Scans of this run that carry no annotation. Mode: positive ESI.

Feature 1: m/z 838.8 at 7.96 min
121.1 → 91 / 127.6 → 104 / 152.2 → 98 / 159.0 → 162 / 173.1 → 107 / 193.1 → 91 / 226.9 → 118 / 227.0 → 999 / 230.0 → 109 / 294.9 → 107 / 362.9 → 115 / 375.2 → 98 / 401.3 → 93 / 403.3 → 111 / 403.4 → 109 / 407.2 → 91 / 429.2 → 111 / 430.9 → 180 / 489.4 → 93 / 541.8 → 107 / 835.5 → 107 / 835.6 → 100

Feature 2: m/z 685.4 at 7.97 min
49.8 → 168 / 100.1 → 180 / 123.1 → 314 / 162.1 → 168 / 186.1 → 180 / 248.9 → 195 / 272.2 → 180 / 283.3 → 180 / 289.2 → 172 / 345.3 → 199 / 382.8 → 180 / 449.2 → 184 / 479.3 → 218 / 591.4 → 180 / 597.9 → 180 / 614.3 → 172 / 643.3 → 188 / 659.7 → 214 / 682.6 → 195 / 683.0 → 199 / 685.4 → 999 / 685.6 → 210

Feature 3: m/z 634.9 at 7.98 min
50.6 → 274 / 91.0 → 280 / 119.9 → 238 / 124.1 → 274 / 133.0 → 280 / 139.1 → 262 / 159.0 → 999 / 176.5 → 390 / 227.0 → 889 / 279.1 → 256 / 283.1 → 244 / 361.2 → 311 / 405.3 → 256 / 410.8 → 238 / 450.2 → 250 / 532.9 → 268 / 544.5 → 329 / 563.4 → 231 / 595.5 → 268 / 604.8 → 274 / 615.6 → 262 / 634.9 → 463

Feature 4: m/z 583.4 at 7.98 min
49.2 → 170 / 175.1 → 108 / 187.1 → 150 / 199.1 → 153 / 215.1 → 123 / 226.9 → 168 / 228.0 → 147 / 240.9 → 123 / 249.1 → 123 / 251.1 → 123 / 256.3 → 114 / 308.9 → 168 / 315.2 → 120 / 317.2 → 117 / 340.2 → 114 / 430.3 → 126 / 452.9 → 117 / 472.8 → 161 / 535.3 → 150 / 567.4 → 117 / 576.9 → 147 / 583.4 → 999

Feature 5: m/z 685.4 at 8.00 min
80.3 → 101 / 135.0 → 123 / 159.0 → 101 / 227.0 → 106 / 252.9 → 99 / 262.2 → 110 / 295.3 → 101 / 313.2 → 128 / 340.9 → 112 / 439.4 → 110 / 489.8 → 117 / 514.8 → 137 / 584.2 → 104 / 625.8 → 106 / 641.2 → 112 / 643.3 → 121 / 652.9 → 99 / 670.7 → 104 / 670.9 → 106 / 683.6 → 108 / 685.4 → 999 / 685.6 → 110

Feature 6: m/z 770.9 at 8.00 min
146.9 → 202 / 159.0 → 720 / 167.1 → 235 / 167.1 → 190 / 184.2 → 174 / 227.0 → 999 / 228.0 → 182 / 294.9 → 198 / 314.9 → 206 / 351.2 → 178 / 362.9 → 230 / 429.3 → 186 / 459.7 → 182 / 475.5 → 210 / 587.4 → 218 / 595.3 → 174 / 605.1 → 214 / 710.5 → 186 / 744.8 → 218 / 750.2 → 182 / 751.5 → 291 / 767.6 → 275

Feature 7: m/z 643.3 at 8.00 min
193.1 → 451 / 230.9 → 430 / 232.9 → 473 / 300.6 → 505 / 362.8 → 451 / 371.2 → 999 / 382.8 → 473 / 415.4 → 440 / 417.3 → 419 / 429.3 → 483 / 445.3 → 440 / 505.4 → 483 / 526.5 → 677 / 542.4 → 473 / 620.4 → 430 / 640.7 → 698 / 640.9 → 526 / 641.4 → 440 / 641.6 → 591 / 643.3 → 774 / 643.3 → 859 / 643.6 → 784

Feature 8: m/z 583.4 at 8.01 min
55.8 → 192 / 126.3 → 217 / 137.1 → 246 / 162.9 → 182 / 174.9 → 202 / 175.0 → 246 / 176.1 → 197 / 208.1 → 212 / 240.9 → 197 / 262.9 → 192 / 283.0 → 217 / 307.2 → 182 / 351.3 → 202 / 389.2 → 197 / 421.8 → 197 / 466.9 → 182 / 475.4 → 197 / 475.8 → 202 / 500.1 → 325 / 581.3 → 231 / 581.4 → 433 / 583.4 → 999

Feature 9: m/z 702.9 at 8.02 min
159.0 → 608 / 180.1 → 151 / 191.1 → 151 / 218.1 → 203 / 226.9 → 999 / 241.1 → 179 / 275.2 → 179 / 313.1 → 161 / 362.9 → 155 / 362.9 → 230 / 372.2 → 158 / 372.7 → 148 / 374.4 → 203 / 439.2 → 172 / 592.4 → 165 / 637.6 → 155 / 671.5 → 165 / 680.9 → 151 / 682.1 → 168 / 684.1 → 151 / 700.0 → 161 / 702.8 → 158

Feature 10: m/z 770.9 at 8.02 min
54.0 → 246 / 91.6 → 202 / 140.2 → 206 / 159.0 → 838 / 203.0 → 170 / 222.2 → 260 / 227.0 → 999 / 227.9 → 211 / 229.0 → 184 / 235.1 → 242 / 301.2 → 175 / 340.5 → 197 / 461.3 → 179 / 474.4 → 211 / 566.9 → 202 / 569.4 → 229 / 633.4 → 188 / 666.4 → 179 / 736.0 → 211 / 749.8 → 184 / 768.5 → 184 / 768.9 → 175

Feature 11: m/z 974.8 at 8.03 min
72.8 → 262 / 106.8 → 286 / 141.2 → 311 / 149.0 → 292 / 159.0 → 901 / 227.0 → 999 / 271.0 → 250 / 294.9 → 280 / 312.2 → 274 / 317.2 → 274 / 328.2 → 329 / 362.9 → 639 / 371.2 → 262 / 420.9 → 268 / 430.9 → 579 / 439.2 → 292 / 498.9 → 280 / 509.8 → 292 / 542.9 → 280 / 635.0 → 299 / 660.8 → 262 / 673.2 → 305

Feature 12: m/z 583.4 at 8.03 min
109.0 → 305 / 112.2 → 243 / 128.9 → 237 / 135.0 → 282 / 181.1 → 277 / 219.1 → 237 / 222.9 → 356 / 227.0 → 282 / 229.0 → 277 / 232.2 → 265 / 251.1 → 248 / 262.4 → 316 / 277.1 → 282 / 372.2 → 260 / 380.7 → 293 / 405.3 → 310 / 427.6 → 282 / 542.3 → 254 / 547.4 → 277 / 581.5 → 277 / 583.3 → 243 / 583.4 → 999

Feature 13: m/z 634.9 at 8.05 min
56.8 → 280 / 57.7 → 287 / 79.7 → 363 / 112.2 → 322 / 137.3 → 342 / 141.0 → 356 / 145.1 → 329 / 151.0 → 349 / 159.0 → 999 / 167.2 → 363 / 227.0 → 910 / 233.1 → 370 / 294.2 → 294 / 340.8 → 287 / 343.3 → 363 / 401.4 → 294 / 446.4 → 308 / 448.3 → 287 / 500.8 → 308 / 567.4 → 308 / 615.9 → 479 / 618.4 → 431

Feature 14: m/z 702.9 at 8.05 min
91.0 → 186 / 135.0 → 195 / 135.3 → 229 / 154.3 → 229 / 159.0 → 930 / 189.6 → 186 / 227.0 → 999 / 228.0 → 346 / 249.1 → 238 / 362.9 → 272 / 429.2 → 195 / 430.4 → 225 / 430.9 → 186 / 477.4 → 190 / 564.3 → 195 / 626.3 → 190 / 643.6 → 208 / 654.1 → 221 / 659.8 → 225 / 699.6 → 229 / 700.0 → 216 / 702.6 → 186

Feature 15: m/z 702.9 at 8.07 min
84.4 → 108 / 107.0 → 108 / 159.0 → 472 / 224.2 → 96 / 226.9 → 999 / 227.0 → 102 / 233.1 → 111 / 260.9 → 111 / 263.2 → 104 / 266.1 → 98 / 298.9 → 111 / 336.9 → 96 / 371.2 → 106 / 428.3 → 100 / 439.3 → 111 / 545.8 → 108 / 577.5 → 100 / 651.2 → 98 / 665.9 → 108 / 682.5 → 111 / 699.5 → 98 / 702.5 → 98

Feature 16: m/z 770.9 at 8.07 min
123.0 → 135 / 142.8 → 132 / 159.0 → 204 / 160.0 → 145 / 173.0 → 185 / 183.0 → 135 / 227.0 → 999 / 228.0 → 204 / 251.2 → 189 / 294.9 → 179 / 313.5 → 163 / 317.1 → 151 / 323.1 → 141 / 332.3 → 160 / 345.9 → 145 / 362.9 → 330 / 445.3 → 135 / 456.9 → 166 / 560.8 → 157 / 573.5 → 151 / 584.8 → 135 / 770.6 → 145

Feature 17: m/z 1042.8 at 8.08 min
65.7 → 219 / 101.7 → 239 / 129.5 → 224 / 200.0 → 249 / 227.0 → 999 / 228.0 → 338 / 230.9 → 214 / 301.1 → 209 / 362.9 → 383 / 363.0 → 209 / 367.9 → 234 / 379.2 → 214 / 383.2 → 199 / 430.9 → 597 / 465.2 → 214 / 498.9 → 333 / 510.4 → 239 / 566.9 → 283 / 631.6 → 214 / 761.7 → 229 / 806.7 → 283 / 812.3 → 199

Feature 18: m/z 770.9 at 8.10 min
67.0 → 96 / 86.6 → 113 / 106.7 → 107 / 144.9 → 103 / 159.0 → 216 / 227.0 → 999 / 231.1 → 81 / 283.2 → 87 / 294.9 → 111 / 356.2 → 85 / 362.9 → 109 / 367.8 → 92 / 371.2 → 81 / 399.2 → 107 / 431.0 → 85 / 434.9 → 111 / 451.3 → 88 / 543.3 → 122 / 616.9 → 109 / 661.4 → 100 / 669.4 → 96 / 767.6 → 81

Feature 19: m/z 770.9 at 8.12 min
72.6 → 107 / 91.0 → 125 / 137.1 → 105 / 159.0 → 350 / 160.0 → 105 / 223.1 → 115 / 227.0 → 999 / 227.0 → 190 / 228.0 → 112 / 228.1 → 125 / 277.1 → 95 / 351.1 → 125 / 361.9 → 102 / 363.0 → 137 / 413.2 → 125 / 417.3 → 107 / 451.3 → 130 / 569.4 → 110 / 735.8 → 137 / 745.5 → 180 / 753.8 → 135 / 767.7 → 102

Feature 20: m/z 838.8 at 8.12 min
159.0 → 303 / 184.1 → 94 / 223.1 → 94 / 227.0 → 999 / 279.4 → 132 / 283.0 → 90 / 294.9 → 245 / 306.9 → 104 / 320.9 → 96 / 362.9 → 295 / 371.1 → 96 / 427.3 → 94 / 430.9 → 96 / 431.2 → 114 / 432.8 → 90 / 571.2 → 108 / 638.4 → 94 / 685.4 → 96 / 738.7 → 108 / 803.5 → 98 / 806.0 → 106 / 839.1 → 110

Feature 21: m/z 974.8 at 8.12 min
159.0 → 285 / 189.1 → 154 / 226.9 → 999 / 228.0 → 180 / 229.0 → 146 / 275.9 → 188 / 301.1 → 146 / 311.2 → 154 / 350.2 → 199 / 362.9 → 654 / 363.0 → 161 / 365.9 → 146 / 430.9 → 406 / 473.3 → 176 / 487.4 → 173 / 499.0 → 150 / 563.5 → 184 / 568.9 → 161 / 702.9 → 158 / 806.5 → 154 / 841.5 → 165 / 906.6 → 188

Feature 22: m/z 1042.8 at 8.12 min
112.0 → 289 / 116.9 → 272 / 135.0 → 372 / 159.0 → 366 / 207.0 → 328 / 216.7 → 316 / 227.0 → 999 / 228.0 → 311 / 282.3 → 272 / 295.0 → 261 / 362.9 → 294 / 382.9 → 250 / 430.9 → 472 / 498.9 → 400 / 566.9 → 350 / 631.4 → 333 / 660.8 → 250 / 685.4 → 300 / 699.6 → 261 / 742.8 → 300 / 804.9 → 255 / 975.9 → 261

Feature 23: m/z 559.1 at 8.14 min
65.5 → 294 / 91.4 → 341 / 149.0 → 276 / 196.1 → 229 / 213.1 → 259 / 220.9 → 247 / 271.2 → 317 / 308.9 → 223 / 332.2 → 235 / 389.2 → 253 / 405.4 → 247 / 411.3 → 300 / 414.8 → 223 / 426.8 → 259 / 480.8 → 253 / 502.9 → 229 / 524.9 → 235 / 557.4 → 223 / 557.4 → 306 / 557.4 → 264 / 559.1 → 999 / 559.4 → 429

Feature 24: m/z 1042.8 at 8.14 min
137.7 → 109 / 159.0 → 242 / 208.8 → 107 / 226.9 → 999 / 227.0 → 117 / 239.7 → 109 / 243.9 → 107 / 266.0 → 109 / 271.0 → 122 / 322.3 → 109 / 347.2 → 107 / 362.9 → 193 / 368.9 → 112 / 384.9 → 107 / 430.9 → 177 / 441.1 → 122 / 477.4 → 125 / 566.9 → 140 / 587.5 → 112 / 660.8 → 109 / 666.9 → 114 / 702.9 → 107

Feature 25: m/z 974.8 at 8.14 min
135.0 → 178 / 159.0 → 299 / 184.9 → 207 / 226.9 → 999 / 227.9 → 174 / 271.1 → 187 / 294.9 → 191 / 298.9 → 170 / 317.1 → 166 / 329.3 → 191 / 340.8 → 174 / 362.9 → 261 / 428.3 → 182 / 430.9 → 535 / 431.9 → 199 / 454.0 → 174 / 456.6 → 174 / 597.8 → 199 / 773.7 → 191 / 778.8 → 166 / 891.6 → 191 / 913.5 → 166

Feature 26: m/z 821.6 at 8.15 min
60.9 → 238 / 135.0 → 215 / 159.0 → 192 / 161.0 → 215 / 168.2 → 220 / 184.1 → 211 / 199.0 → 252 / 221.1 → 225 / 227.0 → 321 / 269.0 → 225 / 298.9 → 215 / 361.2 → 215 / 366.9 → 225 / 434.9 → 206 / 439.9 → 220 / 550.4 → 206 / 571.5 → 220 / 574.9 → 225 / 670.6 → 206 / 772.5 → 257 / 821.6 → 999 / 821.7 → 197

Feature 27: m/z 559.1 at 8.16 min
49.3 → 220 / 135.1 → 294 / 140.1 → 206 / 193.1 → 211 / 213.1 → 269 / 218.9 → 206 / 219.0 → 313 / 222.9 → 235 / 223.1 → 220 / 226.9 → 274 / 244.9 → 274 / 262.9 → 201 / 269.0 → 225 / 333.3 → 211 / 334.2 → 211 / 347.2 → 225 / 354.1 → 211 / 379.3 → 220 / 513.8 → 240 / 557.5 → 274 / 559.1 → 999 / 559.5 → 421

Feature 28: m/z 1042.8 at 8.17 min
122.5 → 135 / 135.0 → 145 / 143.0 → 145 / 159.0 → 126 / 177.3 → 151 / 188.9 → 211 / 226.9 → 999 / 328.1 → 126 / 362.9 → 407 / 364.9 → 164 / 427.3 → 170 / 430.9 → 302 / 444.8 → 126 / 527.9 → 135 / 561.2 → 139 / 586.7 → 142 / 687.4 → 151 / 726.8 → 148 / 741.5 → 135 / 770.8 → 192 / 791.8 → 158 / 1039.7 → 164

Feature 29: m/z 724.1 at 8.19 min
101.8 → 190 / 124.4 → 190 / 159.0 → 211 / 170.0 → 162 / 193.1 → 176 / 205.1 → 197 / 227.0 → 271 / 230.1 → 215 / 271.0 → 186 / 302.8 → 179 / 329.3 → 162 / 381.2 → 176 / 460.8 → 169 / 478.8 → 208 / 508.9 → 162 / 520.8 → 200 / 549.4 → 169 / 682.1 → 183 / 685.4 → 999 / 686.4 → 362 / 709.7 → 246 / 721.4 → 204

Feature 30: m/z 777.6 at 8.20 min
106.9 → 233 / 125.1 → 247 / 159.0 → 228 / 179.1 → 223 / 223.1 → 233 / 240.9 → 252 / 307.2 → 209 / 320.1 → 218 / 324.9 → 209 / 390.8 → 257 / 437.2 → 218 / 499.4 → 238 / 502.7 → 349 / 647.8 → 204 / 690.3 → 233 / 716.6 → 267 / 759.2 → 247 / 774.2 → 262 / 775.8 → 320 / 775.8 → 209 / 777.6 → 999 / 777.8 → 238

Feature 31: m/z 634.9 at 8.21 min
54.0 → 191 / 112.3 → 224 / 135.3 → 285 / 150.7 → 247 / 158.5 → 238 / 159.0 → 728 / 171.1 → 210 / 182.0 → 252 / 200.9 → 266 / 227.0 → 999 / 228.0 → 383 / 230.9 → 187 / 285.0 → 205 / 289.0 → 219 / 301.2 → 201 / 306.2 → 187 / 323.9 → 201 / 412.8 → 219 / 462.8 → 196 / 610.8 → 257 / 632.5 → 210 / 634.5 → 205

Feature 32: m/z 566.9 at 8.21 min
54.0 → 226 / 91.0 → 217 / 91.0 → 261 / 109.4 → 217 / 133.0 → 226 / 143.0 → 207 / 159.0 → 999 / 212.7 → 256 / 227.0 → 900 / 228.0 → 226 / 265.2 → 221 / 281.1 → 236 / 321.2 → 266 / 365.2 → 207 / 373.3 → 261 / 427.3 → 221 / 449.3 → 192 / 463.3 → 197 / 511.3 → 192 / 545.4 → 202 / 564.0 → 285 / 564.4 → 276

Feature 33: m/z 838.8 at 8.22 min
69.3 → 119 / 91.0 → 133 / 105.4 → 125 / 154.7 → 177 / 159.0 → 407 / 173.1 → 183 / 226.9 → 999 / 236.0 → 149 / 277.2 → 116 / 283.0 → 138 / 291.1 → 116 / 306.2 → 133 / 362.9 → 382 / 407.2 → 144 / 430.9 → 172 / 431.9 → 116 / 455.2 → 113 / 501.5 → 130 / 563.3 → 125 / 633.6 → 116 / 772.0 → 127 / 787.2 → 125

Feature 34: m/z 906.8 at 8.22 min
155.7 → 154 / 159.0 → 239 / 159.0 → 154 / 161.8 → 174 / 164.0 → 177 / 188.6 → 158 / 226.9 → 174 / 226.9 → 999 / 255.2 → 224 / 294.9 → 285 / 362.9 → 609 / 373.2 → 170 / 430.9 → 532 / 498.9 → 201 / 554.5 → 193 / 597.8 → 158 / 631.5 → 158 / 724.7 → 177 / 730.8 → 189 / 775.5 → 170 / 865.6 → 181 / 904.9 → 208

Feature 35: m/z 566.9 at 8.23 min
73.7 → 220 / 159.0 → 315 / 159.0 → 255 / 160.0 → 215 / 189.2 → 275 / 209.1 → 300 / 226.9 → 999 / 229.0 → 225 / 238.1 → 200 / 257.1 → 225 / 281.3 → 195 / 292.9 → 185 / 318.2 → 220 / 322.9 → 200 / 332.9 → 195 / 390.8 → 210 / 494.8 → 220 / 529.8 → 245 / 545.9 → 205 / 563.4 → 195 / 565.4 → 245 / 567.0 → 260

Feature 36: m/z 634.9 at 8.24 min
84.8 → 156 / 159.0 → 699 / 159.0 → 170 / 167.1 → 156 / 195.1 → 166 / 221.2 → 163 / 226.9 → 999 / 294.9 → 188 / 296.3 → 163 / 340.9 → 170 / 344.6 → 156 / 362.9 → 250 / 380.2 → 185 / 385.2 → 221 / 418.3 → 156 / 427.3 → 159 / 523.0 → 170 / 576.6 → 174 / 598.9 → 166 / 631.4 → 188 / 634.8 → 156 / 634.9 → 224

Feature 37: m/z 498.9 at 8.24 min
91.0 → 171 / 92.0 → 213 / 94.1 → 194 / 135.1 → 148 / 159.0 → 999 / 162.9 → 182 / 165.1 → 144 / 227.0 → 342 / 231.9 → 194 / 233.1 → 133 / 239.1 → 167 / 307.2 → 133 / 322.9 → 133 / 323.9 → 194 / 324.2 → 213 / 371.1 → 148 / 371.5 → 182 / 414.7 → 171 / 428.3 → 156 / 463.3 → 148 / 464.7 → 213 / 495.9 → 198

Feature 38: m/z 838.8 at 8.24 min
69.9 → 151 / 110.2 → 154 / 159.0 → 238 / 173.1 → 186 / 193.5 → 154 / 226.9 → 999 / 228.0 → 161 / 294.9 → 157 / 311.5 → 154 / 329.2 → 161 / 362.9 → 607 / 363.9 → 145 / 371.2 → 151 / 400.1 → 145 / 430.9 → 350 / 441.9 → 145 / 511.2 → 151 / 604.2 → 186 / 637.5 → 170 / 790.3 → 145 / 812.9 → 177 / 836.1 → 157

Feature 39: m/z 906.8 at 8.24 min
73.8 → 273 / 86.7 → 325 / 91.0 → 256 / 106.0 → 261 / 112.0 → 389 / 114.1 → 261 / 159.0 → 296 / 162.0 → 267 / 171.9 → 296 / 178.5 → 279 / 227.0 → 999 / 259.1 → 256 / 362.9 → 412 / 380.2 → 296 / 430.9 → 389 / 447.9 → 290 / 498.9 → 279 / 507.2 → 308 / 560.8 → 401 / 687.5 → 308 / 791.5 → 343 / 841.5 → 320

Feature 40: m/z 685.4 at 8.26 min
75.8 → 72 / 91.0 → 79 / 226.9 → 119 / 230.9 → 89 / 235.2 → 79 / 266.9 → 72 / 279.0 → 67 / 335.8 → 66 / 349.2 → 79 / 371.2 → 107 / 455.2 → 74 / 474.0 → 69 / 591.8 → 77 / 641.4 → 73 / 643.5 → 70 / 650.4 → 66 / 664.4 → 70 / 666.9 → 67 / 671.2 → 86 / 685.3 → 70 / 685.4 → 999 / 685.5 → 120

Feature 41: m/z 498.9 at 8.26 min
63.8 → 267 / 77.5 → 318 / 100.4 → 369 / 119.0 → 204 / 158.9 → 242 / 159.0 → 999 / 163.0 → 305 / 215.0 → 255 / 223.8 → 223 / 224.9 → 235 / 226.9 → 604 / 227.9 → 286 / 228.0 → 210 / 301.9 → 280 / 322.9 → 229 / 371.2 → 216 / 443.3 → 318 / 461.4 → 280 / 496.3 → 255 / 497.4 → 210 / 498.5 → 286 / 499.3 → 223

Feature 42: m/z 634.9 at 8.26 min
60.1 → 164 / 91.0 → 269 / 110.6 → 138 / 125.0 → 156 / 150.1 → 145 / 159.0 → 814 / 222.9 → 153 / 223.9 → 149 / 226.9 → 999 / 233.1 → 189 / 240.9 → 145 / 249.1 → 182 / 377.1 → 167 / 398.8 → 182 / 437.2 → 153 / 489.4 → 153 / 554.3 → 171 / 584.9 → 185 / 632.4 → 160 / 634.6 → 153 / 634.7 → 211 / 634.9 → 225

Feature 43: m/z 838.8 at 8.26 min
49.4 → 192 / 49.5 → 188 / 159.0 → 583 / 173.1 → 188 / 193.1 → 188 / 225.1 → 196 / 227.0 → 999 / 227.8 → 216 / 265.1 → 188 / 294.9 → 285 / 359.2 → 196 / 362.9 → 612 / 371.2 → 290 / 430.9 → 249 / 430.9 → 285 / 437.2 → 236 / 515.5 → 212 / 664.9 → 228 / 701.4 → 277 / 759.4 → 188 / 818.2 → 188 / 835.2 → 241

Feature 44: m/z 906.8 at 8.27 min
100.9 → 184 / 137.7 → 135 / 180.1 → 138 / 182.6 → 156 / 226.9 → 999 / 227.0 → 175 / 229.0 → 132 / 277.1 → 135 / 277.9 → 141 / 301.2 → 254 / 306.2 → 181 / 329.2 → 141 / 356.3 → 132 / 362.9 → 285 / 367.0 → 132 / 371.2 → 132 / 406.9 → 159 / 430.9 → 193 / 444.3 → 135 / 559.5 → 141 / 903.1 → 165 / 906.7 → 138

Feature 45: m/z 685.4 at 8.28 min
93.1 → 29 / 147.1 → 29 / 188.1 → 28 / 253.0 → 43 / 377.2 → 29 / 435.2 → 27 / 437.2 → 32 / 496.3 → 28 / 537.8 → 31 / 601.5 → 28 / 662.8 → 33 / 682.6 → 31 / 683.4 → 44 / 683.6 → 29 / 683.6 → 56 / 683.8 → 28 / 685.3 → 32 / 685.4 → 999 / 685.5 → 50 / 685.6 → 51 / 685.6 → 50 / 685.6 → 43

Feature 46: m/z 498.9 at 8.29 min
51.4 → 275 / 62.5 → 275 / 91.0 → 472 / 159.0 → 999 / 219.1 → 456 / 227.0 → 338 / 241.1 → 275 / 311.3 → 330 / 331.2 → 378 / 378.2 → 338 / 387.3 → 315 / 389.3 → 299 / 391.2 → 322 / 431.2 → 338 / 433.3 → 283 / 441.3 → 291 / 481.3 → 299 / 496.8 → 433 / 497.3 → 283 / 497.3 → 527 / 497.4 → 283 / 499.3 → 370

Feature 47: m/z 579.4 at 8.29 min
100.1 → 188 / 111.3 → 223 / 176.0 → 210 / 177.3 → 215 / 180.1 → 210 / 187.1 → 241 / 242.9 → 193 / 262.9 → 206 / 279.2 → 184 / 291.1 → 267 / 301.2 → 999 / 321.1 → 197 / 364.3 → 206 / 372.2 → 202 / 427.1 → 223 / 505.3 → 289 / 506.8 → 206 / 549.3 → 263 / 576.4 → 350 / 577.4 → 386 / 579.2 → 193 / 579.4 → 254

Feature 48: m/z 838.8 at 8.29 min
125.1 → 349 / 173.1 → 349 / 173.1 → 417 / 178.2 → 308 / 181.5 → 335 / 226.9 → 999 / 228.0 → 390 / 282.8 → 301 / 290.1 → 301 / 294.9 → 301 / 301.2 → 650 / 313.1 → 315 / 336.3 → 301 / 362.9 → 602 / 363.0 → 301 / 416.2 → 301 / 421.2 → 301 / 438.2 → 301 / 563.3 → 329 / 681.4 → 308 / 781.7 → 356 / 781.7 → 397

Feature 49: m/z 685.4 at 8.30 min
59.1 → 25 / 115.1 → 23 / 177.1 → 23 / 219.1 → 27 / 221.1 → 22 / 237.1 → 23 / 390.1 → 26 / 422.1 → 22 / 444.3 → 23 / 508.3 → 24 / 512.7 → 26 / 527.0 → 24 / 553.5 → 25 / 561.4 → 22 / 648.4 → 24 / 670.6 → 22 / 683.5 → 22 / 683.6 → 24 / 683.6 → 23 / 683.8 → 29 / 685.4 → 999 / 685.5 → 52

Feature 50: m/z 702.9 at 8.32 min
89.2 → 166 / 100.4 → 139 / 125.1 → 142 / 129.0 → 170 / 154.7 → 142 / 159.0 → 552 / 221.1 → 160 / 227.0 → 999 / 281.1 → 160 / 301.2 → 133 / 375.2 → 148 / 377.2 → 133 / 396.6 → 163 / 490.1 → 130 / 639.5 → 151 / 671.4 → 145 / 679.4 → 157 / 690.4 → 142 / 700.6 → 170 / 700.8 → 139 / 701.0 → 139 / 702.5 → 166

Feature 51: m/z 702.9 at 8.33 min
65.5 → 252 / 85.3 → 313 / 91.0 → 269 / 159.0 → 999 / 182.9 → 247 / 227.0 → 906 / 230.9 → 291 / 259.1 → 252 / 301.2 → 269 / 311.9 → 291 / 361.3 → 329 / 516.5 → 247 / 542.8 → 318 / 642.6 → 258 / 683.8 → 285 / 699.6 → 346 / 700.0 → 280 / 700.5 → 274 / 700.6 → 428 / 701.0 → 258 / 702.5 → 247 / 703.1 → 252

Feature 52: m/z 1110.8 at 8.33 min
90.6 → 214 / 159.0 → 177 / 160.0 → 181 / 227.0 → 999 / 231.0 → 166 / 301.2 → 166 / 325.1 → 166 / 362.9 → 528 / 371.2 → 163 / 430.9 → 409 / 437.2 → 163 / 447.3 → 177 / 451.3 → 181 / 482.8 → 177 / 498.9 → 268 / 524.9 → 192 / 561.2 → 166 / 562.0 → 185 / 566.9 → 304 / 634.9 → 177 / 661.8 → 177 / 983.1 → 199

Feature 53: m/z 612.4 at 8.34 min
95.1 → 640 / 116.6 → 437 / 135.0 → 999 / 179.1 → 398 / 219.1 → 427 / 219.2 → 427 / 255.2 → 446 / 301.2 → 495 / 339.2 → 417 / 347.1 → 427 / 353.1 → 466 / 402.0 → 407 / 413.6 → 427 / 446.8 → 504 / 563.4 → 407 / 577.4 → 437 / 587.1 → 427 / 592.3 → 475 / 610.1 → 562 / 610.4 → 475 / 610.7 → 543 / 612.4 → 407

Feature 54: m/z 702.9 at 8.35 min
88.1 → 105 / 149.1 → 103 / 151.1 → 113 / 152.9 → 113 / 159.0 → 667 / 160.0 → 109 / 193.1 → 111 / 197.1 → 109 / 213.4 → 99 / 227.0 → 999 / 360.9 → 97 / 371.2 → 101 / 378.2 → 105 / 429.4 → 113 / 430.9 → 128 / 580.0 → 168 / 614.5 → 109 / 677.5 → 103 / 698.9 → 107 / 700.0 → 115 / 702.6 → 143 / 702.9 → 113

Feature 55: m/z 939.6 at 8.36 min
129.0 → 127 / 183.1 → 136 / 219.2 → 127 / 226.9 → 181 / 237.1 → 153 / 274.2 → 130 / 277.1 → 122 / 303.1 → 136 / 340.7 → 139 / 357.3 → 147 / 381.3 → 127 / 420.8 → 125 / 434.9 → 127 / 456.1 → 125 / 509.3 → 130 / 516.5 → 127 / 556.8 → 141 / 626.8 → 167 / 641.5 → 136 / 661.4 → 300 / 850.9 → 130 / 939.6 → 999

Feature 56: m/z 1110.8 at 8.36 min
130.0 → 283 / 133.0 → 277 / 135.0 → 277 / 159.0 → 391 / 176.0 → 301 / 227.0 → 644 / 267.0 → 307 / 305.2 → 271 / 362.9 → 740 / 430.9 → 999 / 487.4 → 331 / 498.9 → 451 / 515.4 → 277 / 566.9 → 361 / 599.1 → 289 / 618.6 → 307 / 653.6 → 277 / 655.2 → 313 / 740.9 → 331 / 796.3 → 301 / 836.4 → 265 / 950.3 → 361

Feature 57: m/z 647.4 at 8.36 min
135.0 → 586 / 159.0 → 278 / 161.0 → 296 / 175.0 → 296 / 179.1 → 333 / 193.1 → 302 / 240.9 → 358 / 262.9 → 364 / 285.0 → 284 / 293.2 → 358 / 299.9 → 284 / 330.9 → 314 / 349.2 → 265 / 380.2 → 401 / 443.2 → 265 / 494.8 → 370 / 612.4 → 586 / 629.8 → 284 / 644.4 → 333 / 645.1 → 290 / 645.5 → 999 / 647.5 → 351

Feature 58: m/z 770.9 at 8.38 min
71.4 → 158 / 101.6 → 149 / 108.1 → 264 / 136.1 → 149 / 136.9 → 140 / 159.0 → 392 / 226.9 → 999 / 227.9 → 267 / 273.1 → 143 / 294.1 → 170 / 294.9 → 140 / 331.2 → 173 / 334.2 → 173 / 362.9 → 206 / 407.2 → 146 / 434.9 → 152 / 641.5 → 152 / 646.7 → 137 / 751.7 → 152 / 752.1 → 222 / 767.6 → 158 / 770.6 → 167

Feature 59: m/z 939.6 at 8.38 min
78.2 → 125 / 138.0 → 147 / 159.0 → 263 / 226.9 → 374 / 261.9 → 125 / 294.9 → 161 / 299.1 → 150 / 329.2 → 119 / 347.3 → 133 / 362.9 → 125 / 375.3 → 119 / 430.9 → 122 / 455.2 → 122 / 465.2 → 127 / 516.8 → 119 / 571.9 → 122 / 587.6 → 130 / 673.6 → 125 / 710.7 → 119 / 728.9 → 147 / 787.2 → 130 / 939.6 → 999

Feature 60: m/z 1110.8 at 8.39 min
139.9 → 227 / 164.9 → 200 / 226.9 → 826 / 228.6 → 213 / 240.1 → 236 / 294.9 → 236 / 309.9 → 191 / 362.9 → 999 / 414.2 → 200 / 430.9 → 627 / 432.0 → 204 / 433.0 → 195 / 445.4 → 245 / 474.9 → 268 / 499.9 → 250 / 517.3 → 204 / 520.8 → 204 / 549.4 → 204 / 566.9 → 241 / 631.4 → 254 / 661.5 → 195 / 732.5 → 191

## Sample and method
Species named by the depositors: Actinomyces
Acquired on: maXis
Project: ICBG Stuffs Upload
Tags: proteomics
Accession: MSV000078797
